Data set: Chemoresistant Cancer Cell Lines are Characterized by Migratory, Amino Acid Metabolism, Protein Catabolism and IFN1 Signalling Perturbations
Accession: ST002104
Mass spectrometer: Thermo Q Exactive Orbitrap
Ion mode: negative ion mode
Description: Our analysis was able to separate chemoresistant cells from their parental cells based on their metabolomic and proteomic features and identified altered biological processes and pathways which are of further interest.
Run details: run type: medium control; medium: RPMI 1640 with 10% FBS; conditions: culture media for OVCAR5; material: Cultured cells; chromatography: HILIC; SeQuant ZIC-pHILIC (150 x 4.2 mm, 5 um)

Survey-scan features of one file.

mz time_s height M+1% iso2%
294.809 19 1.9e5 - -
185.885 19 1.9e5 - -
187.849 20 2.0e5 - -
185.896 21 1.9e5 - -
496.589 21 1.9e5 - -
203.802 26 2.3e5 - -
203.818 30 2.5e5 - -
203.797 32 2.1e5 - -
205.794 33 2.6e5 - -
294.820 33 2.4e5 - -
185.885 33 2.2e5 - -
202.153 35 2.0e5 - -
391.689 35 1.9e5 - -
296.797 36 3.0e5 - -
205.867 43 5.9e5 - -
203.814 43 3.9e5 - -
376.695 43 2.2e5 - -
321.696 43 2.1e5 - -
207.864 44 1.9e5 - -
581.526 53 2.2e5 - -
260.850 53 2.2e5 - -
277.836 56 2.2e5 - -
338.730 57 2.2e5 - -
205.800 57 1.9e5 - -
394.722 59 2.5e5 - -
391.689 59 2.3e5 - -
294.792 62 2.7e5 - -
235.170 63 1.9e5 - -
205.816 65 3.8e5 - -
205.858 70 2.1e5 - -
488.598 70 2.1e5 - -
187.883 72 2.0e5 - -
205.805 76 2.7e5 - -
203.808 76 2.1e5 - -
294.730 77 3.7e5 - -
139.007 78 2.0e5 - -
323.694 78 1.8e5 - -
203.803 84 2.1e5 - -
285.764 85 2.4e5 - -
203.818 86 2.5e5 - -
187.884 86 2.0e5 - -
205.848 89 3.9e5 - -
185.875 89 3.5e5 - -
296.797 89 2.9e5 - -
185.105 89 2.4e5 - -
235.170 89 2.0e5 - -
205.800 91 2.9e5 - -
171.102 92 1.9e5 - -
203.808 92 1.9e5 - -
302.796 94 1.9e5 - -
116.928 95 1.9e5 - -
319.785 100 2.0e5 - -
235.170 101 2.0e5 - -
339.749 101 2.0e5 - -
203.798 103 2.5e5 - -
485.591 105 1.9e5 - -
205.816 108 3.8e5 - -
203.814 111 3.8e5 - -
496.589 113 2.2e5 - -
205.796 114 3.9e5 - -
205.858 114 2.8e5 - -
203.860 114 2.3e5 - -
294.809 114 2.2e5 - -
292.794 117 1.9e5 - -
205.868 119 4.2e5 - -
323.693 120 2.3e5 - -
203.860 121 2.6e5 - -
294.179 122 2.2e5 - -
187.838 130 2.2e5 - -
185.885 130 1.9e5 - -
205.866 135 6.4e5 - -
203.869 135 6.1e5 - -
205.805 135 3.7e5 - -
203.808 135 2.8e5 - -
169.873 135 2.1e5 - -
199.134 135 2.1e5 - -
569.554 138 1.9e5 - -
203.797 141 3.1e5 - -
205.795 142 3.6e5 - -
203.819 142 3.3e5 - -
294.819 142 3.1e5 - -
203.808 142 2.5e5 - -
205.848 145 4.2e5 - -
485.591 148 2.3e5 - -
294.819 155 2.6e5 - -
275.803 156 2.3e5 - -
378.728 156 2.0e5 - -
205.816 157 3.7e5 - -
204.898 157 2.0e5 - -
187.849 157 1.9e5 - -
394.722 157 1.9e5 - -
205.812 158 4.4e5 - -
294.730 158 3.9e5 - -
319.785 158 2.3e5 - -
480.622 159 2.5e5 - -
391.689 162 2.3e5 - -
248.819 164 4.4e5 - -
488.598 164 1.9e5 - -
205.795 165 2.9e5 - -
203.797 165 1.9e5 - -
185.885 165 1.8e5 - -
94.980 165 5.1e5 - -
167.057 165 2.3e5 - -
496.589 165 1.9e5 - -
288.156 166 2.4e5 - -
294.819 167 2.9e5 - -
205.806 167 2.8e5 - -
203.808 167 2.3e5 - -
296.817 167 2.1e5 - -
138.926 169 2.3e5 - -
473.631 175 3.9e5 - -
277.836 175 2.2e5 - -
296.797 175 3.3e5 - -
294.799 177 4.7e5 - -
515.328 178 7.4e5 - -
185.105 178 3.3e5 - -
288.142 178 2.3e5 - -
332.174 179 1.7e6 53 -
287.142 180 2.4e6 33 -
325.167 180 8.6e5 - -
339.181 180 3.4e5 - -
665.354 180 2.4e5 - -
496.589 180 2.3e5 - -
280.134 181 1.7e6 - -
331.165 181 2.3e5 - -
666.058 181 2.0e5 - -
289.796 181 1.9e5 - -
551.430 182 3.8e5 - -
555.214 182 2.6e5 - -
272.119 183 2.1e6 34 -
567.557 184 6.3e5 - -
489.277 184 6.3e5 - -
571.180 184 5.5e5 - -
258.121 184 3.7e5 - -
286.135 184 3.5e5 - -
656.486 184 3.4e5 - -
887.561 184 2.6e5 - -
307.760 184 2.4e5 - -
654.491 185 5.4e5 - -
650.495 185 3.6e5 - -
390.699 185 3.2e5 - -
275.127 185 2.6e5 - -
915.596 185 1.9e6 67 28
565.558 185 1.3e6 - -
417.209 185 8.1e5 - -
232.763 185 7.1e5 - -
598.199 185 5.7e5 - -
652.492 185 5.6e5 - -
499.379 185 5.4e5 - -
1175.772 185 3.9e5 - -
660.113 185 3.6e5 - -
792.538 185 3.5e5 - -
275.838 185 2.4e5 - -
188.904 186 1.7e6 - -
564.343 186 1.6e6 - -
777.519 186 8.0e5 - -
259.111 187 2.3e6 - -
339.326 187 1.5e6 - -
234.761 187 5.8e5 - -
559.564 187 4.9e5 - -
297.279 188 1.9e6 - -
98.934 188 1.6e6 - -
609.182 188 1.3e6 - -
374.731 188 9.3e5 - -
399.310 188 9.2e5 - -
143.108 188 4.6e5 - -
303.765 189 2.1e6 - -
717.482 189 1.6e6 - -
136.863 189 1.6e6 - -
305.763 189 1.5e6 - -
390.064 189 1.0e6 - -
280.636 189 5.6e5 - -
238.108 189 5.6e5 - -
376.729 189 5.5e5 - -
96.959 189 4.6e5 - -
301.767 190 1.5e6 - -
337.204 190 1.4e6 - -
165.040 190 5.7e5 - -
465.287 191 1.7e6 - -
373.168 191 7.0e5 - -
159.886 192 2.1e6 - -
295.263 192 1.4e6 - -
183.012 192 1.3e6 - -
559.027 192 9.9e5 - -
475.288 192 9.7e5 - -
294.181 193 1.1e6 - -
275.838 193 9.6e5 - -
455.244 193 9.4e5 - -
381.230 193 9.4e5 - -
470.094 194 2.4e6 - -
359.307 194 2.2e6 - -
397.225 194 1.9e6 - -
367.357 194 9.1e5 - -
372.197 195 1.4e6 - -
714.451 195 1.4e6 - -
655.465 195 1.2e6 - -
393.276 195 1.1e6 - -
446.059 195 1.1e6 - -
539.504 195 1.6e6 - -
439.230 195 1.6e6 - -
561.024 195 1.5e6 - -
310.177 195 1.5e6 - -
161.884 195 1.5e6 - -
532.994 196 1.7e6 - -
277.217 196 1.4e6 - -
398.326 196 1.2e6 - -
641.401 197 2.2e6 - -
419.320 197 1.3e6 - -
435.096 197 1.1e6 - -
433.097 197 1.0e6 - -
442.063 198 2.4e6 - -
639.555 198 2.0e6 - -
283.137 198 1.2e6 - -
319.227 199 2.1e6 - -
732.552 199 2.1e6 - -
672.403 199 2.0e6 - -
250.817 199 2.0e6 - -
343.227 199 1.7e6 - -
696.566 199 1.5e6 - -
490.595 199 1.3e6 - -
359.222 201 2.4e6 - -
295.227 201 1.6e6 - -
379.216 201 1.5e6 - -
189.104 201 1.0e6 - -
291.196 204 2.1e6 - -
572.126 204 2.0e6 - -
587.515 204 1.5e6 - -
361.238 204 1.7e6 - -
248.819 204 1.6e6 - -
225.185 205 1.3e6 - -
351.217 206 2.1e6 - -
811.495 206 1.4e6 - -
348.284 207 1.6e6 - -
483.194 208 2.3e6 - -
371.278 208 2.2e6 - -
574.124 208 1.9e6 - -
375.272 209 2.2e6 - -
241.072 209 2.2e6 - -
395.243 209 2.2e6 - -
373.295 209 1.8e6 - -
457.236 209 1.2e6 - -
207.139 209 1.0e6 - -
183.117 210 1.5e6 - -
436.166 210 1.1e6 - -
272.071 211 2.2e6 - -
233.154 212 2.1e6 - -
315.253 212 1.1e6 - -
369.969 213 1.9e6 - -
301.237 213 1.9e6 - -
305.763 213 1.4e6 - -
376.313 213 1.2e6 - -
367.064 214 2.1e6 - -
269.139 214 2.0e6 - -
337.330 214 1.5e6 - -
353.233 214 1.5e6 - -
404.308 214 1.4e6 - -
184.134 214 1.0e6 - -
283.212 214 2.1e6 - -
183.112 214 1.7e6 - -
183.168 214 1.7e6 - -
261.048 214 1.2e6 - -
463.015 216 2.2e6 - -
465.012 216 1.3e6 - -
288.143 216 1.3e6 - -
227.213 216 1.2e6 - -
114.038 216 1.1e6 - -
283.202 217 1.7e6 - -
722.596 217 9.9e5 - -
667.532 218 2.4e6 - -
551.947 218 1.4e6 - -
677.496 218 1.2e6 - -
174.056 218 1.0e6 - -
553.945 219 1.9e6 - -
427.039 219 1.8e6 - -
1070.810 219 1.5e6 - -
223.133 219 1.1e6 - -
168.115 219 1.0e6 - -
250.817 219 8.6e5 - -
359.307 220 1.6e6 - -
404.310 220 7.6e5 - -
514.327 221 2.1e6 - -
409.201 221 1.8e6 - -
94.980 221 1.1e6 - -
439.231 221 9.6e5 - -
694.566 223 9.4e5 - -
254.147 223 6.5e5 - -
89.024 223 6.2e5 - -
668.534 224 1.2e6 - -
130.087 224 7.6e5 - -
238.108 224 6.9e5 - -
585.359 225 1.9e6 - -
452.331 225 8.2e5 - -
494.592 225 6.7e5 - -
179.071 225 5.7e5 - -
200.141 226 2.3e6 - -
155.107 226 8.8e5 - -
472.629 227 1.9e6 - -
387.693 227 1.8e6 - -
434.984 227 1.5e6 - -
694.404 227 8.2e5 - -
372.733 227 7.4e5 - -
136.862 228 1.6e6 - -
333.124 228 1.5e6 - -
476.626 228 1.2e6 - -
470.631 228 9.9e5 - -
203.844 228 7.9e5 - -
100.985 228 5.1e5 - -
612.850 229 1.8e6 - -
227.213 229 9.3e5 - -
422.024 229 9.2e5 - -
396.086 230 9.6e5 - -
139.007 230 5.9e5 - -
610.852 231 2.0e6 - -
474.627 231 1.9e6 - -
117.034 231 1.6e6 - -
283.306 231 1.5e6 - -
608.854 231 1.3e6 - -
283.324 231 1.0e6 - -
561.561 231 8.1e5 - -
127.897 231 7.7e5 - -
116.934 231 5.1e5 - -
285.799 232 1.8e6 - -
785.426 232 1.6e6 - -
333.037 232 1.4e6 - -
417.072 232 1.4e6 - -
226.163 232 9.4e5 - -
333.157 232 9.3e5 - -
419.321 232 8.0e5 - -
283.800 232 2.1e6 - -
431.992 232 1.3e6 - -
563.559 232 1.1e6 - -
374.732 232 1.0e6 - -
283.212 233 1.6e6 - -
363.733 234 1.1e6 - -
209.827 236 1.5e6 - -
114.936 236 1.1e6 - -
392.265 237 1.0e6 - -
696.566 239 1.9e6 - -
307.111 239 1.8e6 - -
333.112 239 1.7e6 - -
155.143 241 1.7e6 - -
539.412 242 2.2e6 - -
465.227 242 1.9e6 - -
442.935 242 2.1e6 - -
577.405 242 1.8e6 - -
98.934 243 2.1e6 - -
201.196 243 1.8e6 - -
223.131 243 1.8e6 - -
201.038 243 1.8e6 - -
739.496 244 2.4e6 - -
440.936 245 1.9e6 - -
189.864 247 2.1e6 - -
129.092 247 1.2e6 - -
136.863 249 1.4e6 - -
94.980 249 1.1e6 - -
365.732 250 2.0e6 - -
285.799 250 2.0e6 - -
367.730 250 1.3e6 - -
283.800 251 2.0e6 - -
209.827 252 2.2e6 - -
472.629 252 1.9e6 - -
120.901 252 1.4e6 - -
145.050 255 2.4e6 - -
241.119 260 1.3e6 - -
190.050 260 1.0e6 - -
257.239 261 1.7e6 - -
358.303 261 1.4e6 - -
375.247 261 1.1e6 - -
336.326 261 1.0e6 - -
169.098 261 6.4e5 - -
173.045 261 4.3e5 - -
514.324 261 1.9e6 33 -
182.046 261 1.4e6 - -
127.897 261 1.3e6 - -
328.151 261 8.2e5 - -
311.296 261 6.9e5 - -
436.244 261 6.7e5 - -
206.163 261 5.5e5 - -
207.012 261 5.1e5 - -
390.285 261 5.1e5 - -
695.564 261 4.1e5 - -
723.594 261 3.6e5 - -
582.340 261 3.5e5 - -
216.830 262 2.1e6 - -
199.170 262 1.1e6 - -
227.167 262 8.1e5 - -
236.759 262 7.7e5 - -
420.296 262 7.5e5 26 -
289.965 262 6.4e5 - -
318.723 262 5.0e5 - -
174.023 262 4.2e5 - -
409.201 262 2.8e5 - -
188.092 262 2.2e5 - -
184.142 263 5.9e5 - -
455.199 263 4.9e5 - -
238.108 263 4.9e5 - -
437.236 263 4.2e5 - -
241.217 263 3.3e5 - -
221.154 263 3.1e5 - -
143.071 263 2.4e5 - -
